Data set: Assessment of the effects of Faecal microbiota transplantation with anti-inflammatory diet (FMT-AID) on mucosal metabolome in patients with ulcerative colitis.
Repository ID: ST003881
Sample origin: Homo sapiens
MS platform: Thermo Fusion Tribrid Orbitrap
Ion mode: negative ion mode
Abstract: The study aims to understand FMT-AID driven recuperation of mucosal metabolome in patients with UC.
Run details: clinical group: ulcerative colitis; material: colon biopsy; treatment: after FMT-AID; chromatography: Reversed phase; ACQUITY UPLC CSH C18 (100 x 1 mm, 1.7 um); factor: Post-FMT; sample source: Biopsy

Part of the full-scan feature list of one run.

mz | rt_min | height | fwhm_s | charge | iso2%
193.038 | 6.73 | 1.6e4 | 39 | - | -
459.979 | 6.73 | 1.1e4 | 30 | - | -
254.002 | 6.73 | 9.5e3 | 51 | - | -
472.241 | 6.73 | 9.4e3 | 9 | - | -
387.225 | 6.73 | 8.1e3 | 7 | - | -
465.996 | 6.73 | 8.0e3 | 27 | - | -
550.252 | 6.73 | 7.5e3 | 12 | - | -
327.072 | 6.73 | 7.0e3 | 14 | - | -
338.968 | 6.76 | 7.6e4 | 41 | 1 | -
456.247 | 6.76 | 6.5e4 | 11 | 1 | -
330.021 | 6.76 | 5.7e4 | 43 | 1 | -
149.024 | 6.76 | 3.4e4 | 20 | - | -
417.236 | 6.76 | 3.0e4 | 12 | - | -
194.076 | 6.76 | 2.8e4 | 25 | - | -
376.152 | 6.76 | 2.7e4 | 9 | - | -
437.204 | 6.76 | 2.7e4 | 9 | - | -
332.125 | 6.76 | 1.4e4 | 7 | - | -
677.315 | 6.76 | 1.3e4 | 7 | - | -
458.078 | 6.76 | 1.2e4 | 85 | - | -
342.167 | 6.76 | 9.6e3 | 7 | - | -
347.980 | 6.76 | 7.5e3 | 25 | - | -
159.894 | 6.76 | 5.8e3 | 27 | - | -
195.043 | 6.79 | 2.1e4 | 43 | - | -
362.176 | 6.79 | 1.9e4 | 11 | - | -
306.060 | 6.79 | 1.3e4 | 30 | - | -
429.236 | 6.79 | 9.9e3 | 7 | - | -
172.958 | 6.79 | 6.6e3 | 20 | - | -
231.871 | 6.79 | 6.0e3 | 12 | - | -
156.895 | 6.79 | 5.1e3 | 16 | - | -
194.017 | 6.82 | 1.9e4 | 16 | - | -
209.085 | 6.82 | 1.4e4 | 9 | - | -
193.952 | 6.82 | 1.4e4 | 165 | - | -
324.989 | 6.82 | 1.2e4 | 39 | - | -
438.567 | 6.82 | 1.1e4 | 85 | - | -
194.054 | 6.82 | 9.9e3 | 44 | - | -
325.007 | 6.82 | 7.9e3 | 50 | - | -
443.866 | 6.82 | 6.0e3 | 18 | - | -
320.887 | 6.82 | 5.8e3 | 30 | - | -
327.118 | 6.85 | 4.4e4 | 7 | - | -
326.209 | 6.85 | 2.9e4 | 12 | - | -
743.406 | 6.85 | 2.7e4 | 9 | - | -
406.956 | 6.85 | 1.8e4 | 37 | - | -
413.204 | 6.85 | 1.6e4 | 9 | - | -
306.919 | 6.85 | 1.0e4 | 66 | - | -
416.150 | 6.85 | 7.1e3 | 7 | - | -
413.973 | 6.85 | 6.1e3 | 34 | - | -
678.297 | 6.88 | 4.7e4 | 9 | 1 | -
194.051 | 6.88 | 3.7e4 | 51 | - | -
543.279 | 6.88 | 3.0e4 | 9 | - | -
229.120 | 6.88 | 1.7e4 | 11 | - | -
359.056 | 6.88 | 1.6e4 | 9 | - | -
295.107 | 6.88 | 1.5e4 | 7 | - | -
107.037 | 6.88 | 1.3e4 | 48 | - | -
357.215 | 6.88 | 1.1e4 | 18 | - | -
381.215 | 6.88 | 6.8e3 | 7 | - | -
194.071 | 6.88 | 5.8e3 | 21 | - | -
194.021 | 6.88 | 5.5e3 | 11 | - | -
192.994 | 6.88 | 5.3e3 | 11 | - | -
385.246 | 6.91 | 8.0e4 | 11 | 1 | -
91.002 | 6.91 | 5.4e4 | 11 | - | -
293.971 | 6.91 | 4.8e4 | 41 | - | -
225.062 | 6.91 | 3.0e4 | 14 | - | -
243.172 | 6.91 | 2.4e4 | 11 | - | -
333.113 | 6.91 | 1.7e4 | 7 | - | -
215.093 | 6.91 | 1.5e4 | 20 | - | -
333.998 | 6.91 | 8.9e3 | 32 | - | -
213.077 | 6.91 | 5.9e3 | 12 | - | -
194.041 | 6.94 | 3.3e4 | 21 | - | -
203.093 | 6.94 | 1.1e4 | 16 | - | -
190.051 | 6.94 | 6.6e3 | 14 | - | -
184.950 | 6.94 | 5.8e3 | 14 | - | -
167.035 | 6.94 | 5.8e3 | 9 | - | -
248.078 | 6.94 | 5.8e3 | 27 | - | -
102.949 | 6.94 | 5.1e3 | 23 | - | -
137.036 | 6.94 | 5.1e3 | 35 | - | -
90.993 | 6.97 | 3.7e4 | 11 | - | -
344.183 | 6.97 | 2.7e4 | 12 | - | -
330.167 | 6.97 | 1.4e4 | 7 | - | -
325.537 | 6.97 | 1.1e4 | 55 | - | -
488.171 | 6.97 | 8.5e3 | 7 | - | -
174.960 | 6.97 | 7.3e3 | 27 | - | -
68.996 | 6.97 | 6.7e3 | 36 | - | -
105.018 | 6.97 | 5.8e3 | 14 | - | -
177.056 | 6.97 | 5.6e3 | 9 | - | -
104.929 | 6.97 | 4.7e3 | 12 | - | -
154.014 | 7.00 | 1.6e4 | 355 | - | -
500.273 | 7.00 | 1.3e4 | 11 | - | -
470.262 | 7.00 | 7.7e3 | 7 | - | -
232.932 | 7.00 | 6.2e3 | 27 | - | -
208.054 | 7.00 | 5.9e3 | 14 | - | -
91.099 | 7.00 | 5.5e3 | 12 | - | -
316.188 | 7.03 | 2.3e4 | 11 | - | -
239.056 | 7.03 | 2.0e4 | 7 | - | -
311.935 | 7.03 | 7.2e3 | 25 | - | -
131.947 | 7.03 | 6.1e3 | 28 | - | -
153.056 | 7.03 | 6.0e3 | 12 | - | -
347.980 | 7.03 | 5.9e3 | 14 | - | -
204.942 | 7.03 | 5.7e3 | 7 | - | -
630.263 | 7.06 | 3.2e4 | 11 | - | -
363.120 | 7.06 | 2.0e4 | 9 | - | -
524.273 | 7.06 | 1.9e4 | 9 | - | -
112.023 | 7.06 | 9.6e3 | 423 | - | -
202.072 | 7.06 | 7.8e3 | 23 | - | -
327.859 | 7.06 | 6.7e3 | 27 | - | -
114.056 | 7.06 | 5.5e3 | 14 | - | -
162.049 | 7.06 | 5.0e3 | 12 | - | -
358.199 | 7.09 | 4.4e4 | 11 | - | -
547.289 | 7.09 | 3.8e4 | 9 | - | -
241.065 | 7.09 | 2.8e4 | 12 | - | -
368.890 | 7.09 | 8.5e3 | 9 | - | -
330.921 | 7.09 | 8.4e3 | 85 | - | -
421.884 | 7.09 | 6.4e3 | 23 | - | -
166.059 | 7.09 | 5.7e3 | 16 | - | -
241.119 | 7.12 | 6.6e4 | 11 | - | -
330.204 | 7.12 | 6.0e4 | 11 | 1 | -
615.347 | 7.12 | 2.4e4 | 7 | - | -
233.007 | 7.12 | 2.0e4 | 14 | - | -
177.957 | 7.12 | 1.7e4 | 250 | - | -
306.938 | 7.12 | 1.4e4 | 206 | - | -
222.950 | 7.12 | 1.1e4 | 82 | - | -
326.904 | 7.12 | 7.8e3 | 37 | - | -
73.029 | 7.12 | 7.7e3 | 28 | - | -
91.013 | 7.15 | 4.0e4 | 12 | - | -
301.031 | 7.15 | 1.4e4 | 7 | - | -
324.529 | 7.15 | 1.2e4 | 194 | - | -
681.236 | 7.15 | 1.2e4 | 21 | - | -
544.278 | 7.15 | 8.0e3 | 11 | - | -
112.972 | 7.15 | 7.2e3 | 37 | - | -
201.077 | 7.15 | 6.0e3 | 12 | - | -
268.869 | 7.15 | 5.9e3 | 39 | - | -
180.016 | 7.15 | 5.8e3 | 12 | - | -
174.930 | 7.15 | 5.6e3 | 20 | - | -
90.994 | 7.18 | 3.8e4 | 21 | - | -
421.137 | 7.18 | 1.9e4 | 7 | - | -
401.241 | 7.18 | 1.4e4 | 11 | - | -
378.167 | 7.18 | 1.4e4 | 7 | - | -
225.017 | 7.18 | 7.6e3 | 53 | - | -
116.914 | 7.18 | 6.6e3 | 37 | - | -
659.254 | 7.21 | 1.1e5 | 23 | 1 | 6
285.171 | 7.21 | 1.2e4 | 7 | - | -
289.934 | 7.21 | 9.3e3 | 128 | - | -
203.087 | 7.21 | 8.4e3 | 11 | - | -
172.958 | 7.21 | 7.0e3 | 23 | - | -
127.004 | 7.21 | 6.4e3 | 53 | - | -
336.891 | 7.21 | 6.2e3 | 21 | - | -
181.014 | 7.21 | 5.9e3 | 14 | - | -
199.059 | 7.23 | 3.9e4 | 11 | - | -
243.135 | 7.23 | 3.4e4 | 9 | - | -
91.013 | 7.23 | 2.9e4 | 7 | - | -
193.014 | 7.23 | 1.8e4 | 48 | - | -
216.049 | 7.23 | 1.5e4 | 11 | - | -
442.231 | 7.23 | 1.3e4 | 9 | - | -
401.204 | 7.23 | 1.3e4 | 9 | - | -
257.103 | 7.23 | 1.2e4 | 11 | - | -
161.082 | 7.23 | 6.0e3 | 9 | - | -
256.083 | 7.23 | 5.7e3 | 25 | - | -
194.990 | 7.23 | 5.3e3 | 14 | - | -
146.923 | 7.26 | 3.5e4 | 41 | - | -
280.938 | 7.26 | 2.4e4 | 101 | - | -
293.115 | 7.26 | 2.3e4 | 11 | - | -
735.379 | 7.26 | 2.1e4 | 9 | - | -
261.030 | 7.26 | 8.6e3 | 11 | - | -
112.004 | 7.26 | 6.4e3 | 20 | - | -
222.947 | 7.26 | 6.0e3 | 34 | - | -
495.210 | 7.29 | 7.9e4 | 9 | 1 | -
460.242 | 7.29 | 3.2e4 | 9 | - | -
486.221 | 7.29 | 2.8e4 | 11 | - | -
653.316 | 7.29 | 2.5e4 | 9 | - | -
406.136 | 7.29 | 1.3e4 | 202 | - | -
486.257 | 7.29 | 1.0e4 | 7 | - | -
360.193 | 7.29 | 6.1e3 | 11 | - | -
746.337 | 7.32 | 2.4e4 | 12 | 1 | -
328.224 | 7.32 | 1.9e4 | 9 | - | -
219.952 | 7.32 | 1.7e4 | 210 | - | -
196.985 | 7.32 | 1.4e4 | 46 | - | -
91.235 | 7.32 | 8.1e3 | 21 | - | -
100.926 | 7.32 | 7.3e3 | 64 | - | -
184.950 | 7.32 | 6.5e3 | 18 | - | -
427.256 | 7.32 | 5.6e3 | 23 | - | -
111.045 | 7.32 | 5.1e3 | 21 | - | -
701.300 | 7.35 | 6.6e4 | 11 | 1 | -
230.956 | 7.35 | 6.4e4 | 259 | - | -
744.390 | 7.35 | 5.0e4 | 12 | 1 | -
542.736 | 7.35 | 2.0e4 | 5 | - | -
390.171 | 7.35 | 1.9e4 | 7 | - | -
740.348 | 7.35 | 1.5e4 | 7 | - | -
283.082 | 7.35 | 9.0e3 | 12 | - | -
784.151 | 7.35 | 8.8e3 | 44 | - | -
173.118 | 7.35 | 8.3e3 | 124 | - | -
448.146 | 7.35 | 7.5e3 | 48 | - | -
292.044 | 7.35 | 6.2e3 | 16 | - | -
745.898 | 7.38 | 4.3e4 | 7 | 2 | -
277.156 | 7.38 | 2.8e4 | 11 | - | -
528.268 | 7.38 | 2.2e4 | 9 | - | -
246.937 | 7.38 | 7.7e3 | 37 | - | -
254.054 | 7.38 | 7.5e3 | 14 | - | -
218.964 | 7.38 | 7.5e3 | 43 | - | -
175.098 | 7.38 | 7.2e3 | 11 | - | -
321.095 | 7.41 | 4.7e4 | 9 | - | -
391.199 | 7.41 | 4.3e4 | 9 | 1 | -
